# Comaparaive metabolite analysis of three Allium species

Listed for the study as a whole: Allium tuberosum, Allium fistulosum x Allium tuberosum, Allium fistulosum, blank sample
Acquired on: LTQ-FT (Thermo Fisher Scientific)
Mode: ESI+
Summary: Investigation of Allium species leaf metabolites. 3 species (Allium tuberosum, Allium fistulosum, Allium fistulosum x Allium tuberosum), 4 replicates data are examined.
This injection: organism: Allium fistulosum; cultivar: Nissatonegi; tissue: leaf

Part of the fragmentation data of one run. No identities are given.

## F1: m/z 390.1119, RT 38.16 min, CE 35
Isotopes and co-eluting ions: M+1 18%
308.072 [100] 372.363 [59] 371.428 [35] 332.717 [31] 298.102 [31] 321.996 [29]
375.388 [25] 376.086 [21] 386.977 [18] 336.187 [18] 345.272 [18] 349.318 [17]
344.250 [17] 346.062 [16] 343.366 [16] 244.247 [15] 331.224 [14] 347.225 [12]
353.164 [10] 324.928 [10] 267.893 [9] 362.277 [9] 357.381 [8] 368.161 [8]
358.191 [8] 317.802 [7] 373.830 [7] 236.092 [7]

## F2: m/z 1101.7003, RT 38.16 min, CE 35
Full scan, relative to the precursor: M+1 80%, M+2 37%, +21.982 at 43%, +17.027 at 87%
666.243 [100] 665.297 [79] 1084.616 [46] 1044.305 [39] 648.373 [32] 647.262 [27]
486.243 [21] 485.321 [17] 892.334 [13] 971.390 [11] 607.261 [11] 608.473 [10]
893.328 [10] 339.147 [10] 1083.687 [9] 504.234 [8] 598.992 [8] 746.398 [6]
1074.431 [6] 514.313 [6] 875.067 [4] 537.100 [3] 989.412 [3] 422.306 [3]
357.357 [3] 391.252 [3] 859.486 [3] 505.407 [3]

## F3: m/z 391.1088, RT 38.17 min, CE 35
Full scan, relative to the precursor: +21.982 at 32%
373.284 [100] 374.958 [54] 376.170 [46] 332.977 [46] 372.274 [45] 363.163 [44]
251.063 [44] 345.080 [42] 359.333 [33] 149.045 [32] 382.283 [30] 308.973 [28]
187.107 [25] 335.236 [23] 164.124 [23] 298.228 [21] 313.295 [21] 366.138 [18]
341.300 [18] 303.166 [16] 191.133 [16] 377.015 [16] 327.302 [15] 349.897 [15]
299.125 [14] 364.916 [14] 346.110 [14] 381.331 [14]

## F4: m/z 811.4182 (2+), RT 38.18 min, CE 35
737.018 [100] 736.296 [87] 680.111 [83] 1164.506 [28] 788.107 [28] 666.123 [21]
722.622 [20] 1165.558 [16] 1221.585 [13] 681.101 [13] 1065.495 [12] 801.763 [8]
1066.540 [8] 789.095 [7] 793.365 [7] 727.696 [6] 737.889 [6] 667.005 [6]
794.089 [6] 723.457 [5] 1166.624 [5] 308.307 [5] 994.370 [5] 1222.647 [5]
995.426 [4] 792.675 [4] 728.509 [4] 671.579 [3]

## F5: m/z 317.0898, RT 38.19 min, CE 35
131.071 [100] 298.323 [67] 261.150 [51] 299.229 [24] 227.069 [18] 302.182 [17]
272.843 [16] 280.031 [16] 253.061 [14] 276.083 [14] 129.147 [13] 274.155 [11]
289.033 [11] 309.795 [10] 271.170 [9] 194.888 [8] 186.915 [7] 285.244 [7]
212.229 [7] 278.078 [6] 261.960 [6] 250.104 [6] 266.211 [6] 288.050 [5]
148.056 [5] 149.019 [4] 168.803 [4] 211.180 [4]

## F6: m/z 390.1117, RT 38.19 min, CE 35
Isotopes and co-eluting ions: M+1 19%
308.177 [100] 371.402 [38] 322.136 [27] 344.351 [17] 349.163 [17] 372.279 [16]
343.209 [14] 375.265 [13] 148.991 [12] 383.107 [11] 345.704 [11] 240.153 [10]
328.151 [10] 355.323 [9] 334.981 [9] 275.876 [9] 358.149 [9] 361.147 [8]
292.206 [8] 298.123 [8] 279.106 [8] 353.925 [7] 164.187 [7] 276.737 [7]
326.154 [7] 243.207 [7] 264.252 [6] 368.841 [6]

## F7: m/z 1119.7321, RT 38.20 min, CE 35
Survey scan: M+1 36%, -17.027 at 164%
1097.114 [100] 1086.077 [44] 1073.347 [41] 1032.378 [40] 1038.331 [36] 1075.040 [28]
957.201 [23] 485.411 [23] 1048.813 [20] 622.042 [11] 853.455 [7] 539.937 [7]
867.834 [6] 1087.912 [6] 609.405 [5]

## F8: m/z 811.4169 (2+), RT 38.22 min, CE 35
736.589 [100] 680.062 [45] 737.524 [25] 1164.552 [16] 723.090 [12] 680.956 [12]
1165.571 [11] 788.606 [10] 666.521 [9] 787.862 [8] 1065.538 [7] 665.806 [7]
1221.626 [7] 994.526 [6] 793.128 [5] 722.367 [4] 801.728 [4] 1222.613 [4]
793.889 [4] 728.466 [3] 1066.520 [3] 1166.619 [3] 995.576 [2] 727.565 [2]
439.089 [2] 456.362 [2] 308.196 [2]

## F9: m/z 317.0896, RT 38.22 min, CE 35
298.319 [100] 131.122 [64] 261.011 [53] 299.125 [36] 272.973 [32] 280.275 [22]
227.014 [20] 303.086 [18] 271.134 [18] 262.109 [16] 113.034 [13] 279.175 [10]
276.254 [9] 271.807 [8] 175.224 [8] 145.032 [8] 273.917 [8] 253.133 [7]
309.302 [7] 306.813 [7] 223.015 [7] 233.189 [6] 205.146 [5] 217.143 [5]
257.001 [4] 137.055 [4] 291.736 [4] 228.983 [4]

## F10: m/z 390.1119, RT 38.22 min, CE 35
308.069 [100] 372.315 [65] 164.150 [24] 376.022 [18] 371.309 [18] 348.783 [15]
360.883 [15] 375.076 [13] 321.734 [12] 175.030 [12] 331.316 [11] 366.697 [9]
377.831 [9] 385.894 [8] 381.428 [7] 354.196 [7] 344.012 [6] 298.287 [6]
373.219 [6] 290.742 [5] 326.196 [5] 367.420 [5] 294.676 [5] 148.032 [5]
346.014 [5] 272.219 [5] 361.921 [5] 386.725 [5]

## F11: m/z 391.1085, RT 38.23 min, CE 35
372.702 [100] 381.991 [69] 349.959 [57] 374.971 [52] 355.060 [44] 375.957 [43]
345.181 [42] 298.923 [38] 308.187 [32] 362.789 [20] 282.068 [18] 342.957 [17]
229.177 [15] 250.975 [15] 358.346 [14] 333.729 [14] 203.073 [14] 369.278 [14]
377.074 [14] 346.956 [13] 367.338 [13] 260.207 [13] 368.184 [13] 341.161 [13]
293.176 [12] 289.240 [12] 332.237 [12] 291.115 [12]

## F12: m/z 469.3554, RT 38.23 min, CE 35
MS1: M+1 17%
424.935 [100] 452.995 [72] 453.870 [46] 425.920 [42] 451.065 [35] 428.132 [25]
379.031 [22] 452.354 [22] 355.215 [20] 427.039 [12] 440.973 [10] 352.909 [9]
454.985 [8] 423.117 [7] 448.078 [7] 437.226 [6] 321.284 [6] 433.410 [5]
368.793 [5] 311.199 [5] 423.959 [5] 271.108 [5] 372.343 [5] 347.101 [5]
306.837 [4] 374.722 [4] 410.882 [4] 310.077 [4]

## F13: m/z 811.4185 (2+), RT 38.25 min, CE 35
736.569 [100] 680.094 [44] 737.489 [21] 788.094 [19] 1164.564 [18] 666.135 [15]
1165.530 [9] 1065.544 [9] 681.116 [8] 793.170 [8] 801.708 [7] 1221.579 [7]
794.144 [6] 722.345 [6] 723.120 [6] 789.053 [5] 994.403 [4] 1166.561 [4]
1222.593 [4] 728.584 [4] 727.690 [3] 1066.500 [3] 308.261 [3] 538.281 [2]
667.056 [2]

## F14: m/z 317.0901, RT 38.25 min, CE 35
298.244 [100] 260.982 [71] 299.172 [43] 270.949 [32] 280.258 [27] 131.101 [26]
253.174 [23] 274.102 [21] 262.022 [20] 301.164 [18] 278.888 [15] 234.196 [15]
307.752 [14] 296.317 [12] 273.011 [12] 113.043 [12] 309.213 [10] 276.029 [9]
275.262 [9] 291.198 [8] 285.722 [8] 288.319 [8] 227.037 [8] 309.853 [7]
163.174 [7] 199.106 [6] 245.096 [6] 218.201 [6]

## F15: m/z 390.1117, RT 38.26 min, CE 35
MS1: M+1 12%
307.996 [100] 372.264 [94] 358.177 [36] 362.082 [29] 166.965 [25] 371.355 [23]
278.254 [21] 322.037 [20] 345.182 [19] 376.051 [19] 346.080 [18] 367.138 [18]
346.979 [17] 335.000 [17] 263.296 [17] 368.210 [17] 369.027 [16] 349.076 [16]
260.172 [14] 353.873 [14] 331.384 [14] 247.800 [14] 332.808 [13] 386.069 [13]
381.059 [13] 294.342 [12] 334.070 [12] 349.932 [12]

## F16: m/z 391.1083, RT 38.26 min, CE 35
373.266 [100] 372.261 [65] 331.114 [48] 376.054 [40] 308.945 [38] 359.422 [32]
166.022 [30] 298.983 [29] 382.974 [29] 375.179 [29] 334.188 [27] 285.178 [27]
382.136 [23] 350.059 [22] 362.809 [20] 242.773 [20] 161.020 [20] 387.020 [20]
344.171 [18] 374.406 [17] 333.009 [16] 358.366 [16] 253.123 [15] 335.014 [15]
360.338 [14] 237.231 [14] 348.703 [13] 377.059 [12]

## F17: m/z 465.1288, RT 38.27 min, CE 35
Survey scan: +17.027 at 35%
446.949 [100] 423.879 [77] 423.243 [31] 448.796 [29] 456.402 [21] 415.312 [16]
443.256 [15] 426.992 [14] 419.344 [13] 403.027 [13] 299.041 [12] 401.170 [12]
429.115 [12] 457.671 [11] 421.855 [11] 383.018 [11] 294.108 [10] 449.842 [9]
434.996 [9] 405.677 [9] 418.237 [8] 288.925 [8] 195.087 [7] 431.079 [7]
395.181 [7] 454.908 [7] 207.063 [7] 283.173 [7]

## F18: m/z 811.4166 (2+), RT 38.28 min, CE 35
736.601 [100] 680.117 [49] 737.574 [22] 788.113 [17] 1164.533 [16] 680.957 [10]
722.536 [10] 793.114 [9] 665.889 [9] 1165.574 [9] 1221.588 [7] 1065.502 [6]
666.668 [6] 802.153 [5] 1066.500 [5] 794.039 [5] 1222.547 [4] 788.933 [4]
994.461 [4] 308.285 [3] 1166.655 [3] 723.569 [3] 728.077 [3] 801.331 [2]
456.367 [2] 1223.739 [2] 626.391 [2]

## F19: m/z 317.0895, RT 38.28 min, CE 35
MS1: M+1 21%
260.869 [100] 288.257 [60] 130.916 [53] 299.337 [44] 271.341 [42] 272.999 [42]
227.033 [32] 252.835 [28] 275.216 [21] 274.151 [19] 233.231 [18] 151.157 [17]
181.075 [15] 276.114 [15] 259.138 [15] 261.797 [14] 107.895 [13] 205.164 [13]
279.045 [12] 147.128 [11] 201.083 [11] 289.160 [10] 284.738 [10] 207.088 [10]
279.987 [10] 209.135 [10] 277.872 [9] 195.214 [9]

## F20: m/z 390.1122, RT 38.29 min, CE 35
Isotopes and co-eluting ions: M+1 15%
308.018 [100] 372.318 [71] 344.270 [37] 163.916 [29] 164.965 [28] 375.028 [21]
362.382 [20] 373.185 [19] 380.710 [19] 313.094 [19] 371.313 [18] 217.177 [18]
275.204 [15] 298.152 [15] 331.016 [14] 343.046 [13] 376.058 [12] 367.831 [12]
369.038 [11] 347.275 [11] 358.320 [10] 322.248 [10] 341.971 [9] 340.191 [9]
387.465 [9] 383.140 [9] 332.892 [8] 381.421 [8]

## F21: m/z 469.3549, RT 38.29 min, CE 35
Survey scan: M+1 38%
452.892 [100] 424.876 [85] 453.901 [50] 451.125 [44] 426.022 [41] 355.149 [20]
379.088 [17] 428.267 [17] 427.651 [12] 410.796 [12] 454.854 [11] 436.817 [9]
353.141 [8] 423.148 [8] 368.660 [8] 346.796 [6] 447.225 [6] 392.782 [5]
441.094 [5] 145.070 [5] 389.020 [5] 365.395 [4] 186.991 [4] 324.986 [4]
248.894 [4] 321.125 [4] 354.397 [4] 314.184 [4]

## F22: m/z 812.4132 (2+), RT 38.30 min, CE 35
737.583 [100] 736.869 [60] 681.001 [51] 788.991 [28] 680.286 [27] 1166.562 [18]
666.643 [15] 794.050 [15] 1165.493 [13] 723.263 [13] 738.589 [9] 802.376 [9]
1223.566 [8] 1067.437 [8] 728.628 [8] 667.494 [6] 803.100 [6] 1222.600 [6]
1066.542 [6] 1164.413 [5] 795.138 [5] 1224.569 [5] 996.430 [5] 1167.677 [5]
1065.478 [4] 308.219 [3] 681.886 [3] 995.530 [3]

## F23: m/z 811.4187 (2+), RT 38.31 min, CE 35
736.578 [100] 679.856 [30] 680.571 [26] 737.570 [15] 1164.500 [14] 665.990 [14]
1165.553 [12] 788.567 [12] 722.597 [12] 801.739 [8] 793.150 [8] 1065.426 [7]
787.815 [6] 1221.557 [6] 728.119 [5] 794.220 [5] 1222.553 [4] 994.390 [4]
1066.475 [4] 667.071 [3] 723.520 [3] 1166.528 [3] 995.512 [3] 681.385 [2]
308.268 [2]

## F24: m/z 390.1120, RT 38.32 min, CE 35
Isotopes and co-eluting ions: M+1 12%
307.902 [100] 372.269 [91] 367.424 [32] 165.101 [31] 375.927 [30] 344.063 [28]
382.173 [25] 362.082 [22] 164.152 [20] 358.257 [19] 333.214 [19] 375.074 [19]
368.326 [17] 373.309 [16] 322.084 [15] 349.911 [15] 381.140 [14] 343.381 [14]
360.986 [14] 318.042 [11] 262.316 [11] 386.958 [10] 235.957 [10] 277.269 [10]
292.286 [10] 323.058 [10] 330.820 [9] 378.220 [9]

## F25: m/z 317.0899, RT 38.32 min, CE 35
298.290 [100] 261.125 [77] 280.296 [43] 288.994 [40] 299.073 [33] 271.114 [29]
261.941 [24] 274.009 [23] 273.165 [21] 291.944 [21] 253.145 [20] 283.807 [19]
307.255 [17] 295.000 [17] 309.190 [16] 259.225 [14] 131.133 [14] 173.067 [13]
309.847 [11] 94.915 [11] 227.110 [10] 263.158 [10] 229.236 [9] 290.015 [9]
123.110 [8] 296.724 [8] 176.197 [8] 302.116 [7]

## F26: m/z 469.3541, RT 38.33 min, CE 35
452.990 [100] 424.979 [99] 453.962 [48] 426.017 [44] 451.055 [25] 355.071 [20]
423.260 [13] 378.788 [13] 428.216 [12] 347.024 [8] 438.074 [8] 411.009 [8]
454.957 [8] 363.075 [7] 396.993 [6] 371.099 [6] 445.691 [5] 405.260 [5]
413.059 [5] 411.855 [5] 355.915 [5] 368.820 [4] 339.255 [4] 429.915 [4]
293.173 [4] 242.834 [4] 272.842 [4] 382.220 [4]

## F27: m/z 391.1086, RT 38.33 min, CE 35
372.380 [100] 373.352 [97] 375.865 [74] 308.913 [54] 374.840 [42] 363.238 [38]
381.659 [36] 354.816 [34] 349.139 [34] 347.355 [33] 345.215 [24] 335.159 [24]
336.084 [23] 314.381 [21] 379.259 [21] 365.968 [19] 164.954 [18] 255.307 [16]
147.092 [16] 386.923 [16] 334.052 [16] 195.238 [15] 235.250 [14] 353.158 [13]
343.954 [13] 327.178 [13] 261.211 [13] 382.438 [12]

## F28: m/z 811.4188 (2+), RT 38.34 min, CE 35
736.589 [100] 680.058 [46] 737.573 [21] 1164.576 [14] 666.040 [11] 1165.542 [11]
681.078 [9] 788.601 [9] 787.888 [8] 1065.564 [8] 722.407 [8] 801.975 [7]
793.348 [6] 1221.564 [6] 1222.605 [5] 723.182 [5] 994.522 [4] 666.880 [4]
727.795 [4] 1066.548 [3] 1166.620 [3] 308.202 [3] 794.116 [3] 728.810 [3]

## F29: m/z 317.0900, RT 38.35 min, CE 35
298.303 [100] 260.947 [67] 299.253 [33] 274.137 [25] 250.267 [20] 259.076 [20]
309.215 [19] 261.904 [19] 288.093 [19] 227.097 [17] 275.250 [16] 291.928 [15]
271.301 [14] 255.116 [11] 229.126 [11] 212.249 [10] 281.287 [10] 175.061 [10]
253.087 [9] 290.340 [8] 220.981 [8] 216.259 [8] 186.158 [8] 308.048 [7]
188.146 [7] 257.217 [7] 240.150 [6] 230.983 [6]

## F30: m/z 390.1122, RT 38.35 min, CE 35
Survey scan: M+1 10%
307.982 [100] 372.371 [90] 349.172 [27] 165.169 [23] 381.146 [20] 343.880 [19]
371.253 [17] 321.916 [14] 346.151 [13] 374.854 [13] 373.939 [13] 359.136 [10]
382.276 [9] 329.180 [9] 362.295 [8] 354.325 [8] 282.709 [8] 297.985 [7]
334.827 [7] 376.003 [7] 283.354 [7] 330.324 [7] 386.807 [6] 301.163 [6]
222.125 [6] 146.179 [6] 353.229 [6] 253.789 [5]
